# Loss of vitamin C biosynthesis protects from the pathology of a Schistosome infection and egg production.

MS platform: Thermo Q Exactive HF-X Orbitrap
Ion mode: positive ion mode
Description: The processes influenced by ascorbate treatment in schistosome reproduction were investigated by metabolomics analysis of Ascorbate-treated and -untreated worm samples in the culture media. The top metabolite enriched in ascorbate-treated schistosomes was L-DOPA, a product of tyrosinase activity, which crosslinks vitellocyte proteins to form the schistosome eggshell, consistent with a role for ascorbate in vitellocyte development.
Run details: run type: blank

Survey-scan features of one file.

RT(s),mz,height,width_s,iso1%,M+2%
66,226.179,7.9e6,7,-,-
66,119.049,2.5e6,12,-,-
66,135.116,1.9e6,10,-,-
66,322.077,1.3e6,6,-,-
66,503.106,1.1e6,9,-,-
66,313.142,1.1e6,5,-,-
67,376.259,4.5e7,9,13,2
67,663.452,3.0e7,10,41,10
67,430.242,2.1e7,9,17,3
67,399.249,2.0e7,9,16,-
67,387.179,1.7e7,10,19,-
67,393.285,1.0e7,9,18,-
67,536.164,8.5e6,6,37,26
67,387.192,7.0e6,10,20,-
67,404.205,6.2e6,10,17,-
67,610.181,6.0e6,7,53,25
67,98.984,2.9e6,10,-,-
67,680.478,2.7e6,10,41,-
67,654.329,2.6e6,6,-,-
67,420.331,2.5e6,7,-,-
67,267.171,2.4e6,10,19,-
67,209.153,2.4e6,11,-,-
67,191.179,2.2e6,11,-,-
67,463.249,1.8e6,10,23,-
67,267.122,1.4e6,9,-,-
67,73.065,1.4e6,10,-,-
67,634.450,1.3e6,6,29,-
67,607.389,1.3e6,12,-,-
67,261.132,1.3e6,10,-,-
67,263.148,1.2e6,6,-,-
67,269.174,1.1e6,9,-,-
67,599.389,1.1e6,5,-,-
67,722.504,1.1e6,8,41,-
67,684.201,1.0e6,5,59,-
67,332.278,1.0e6,7,-,-
67,80.049,1.0e6,14,-,-
68,109.101,5.4e6,15,-,-
68,330.227,2.8e6,10,18,-
68,416.226,2.1e6,8,22,-
68,198.185,1.5e6,16,-,-
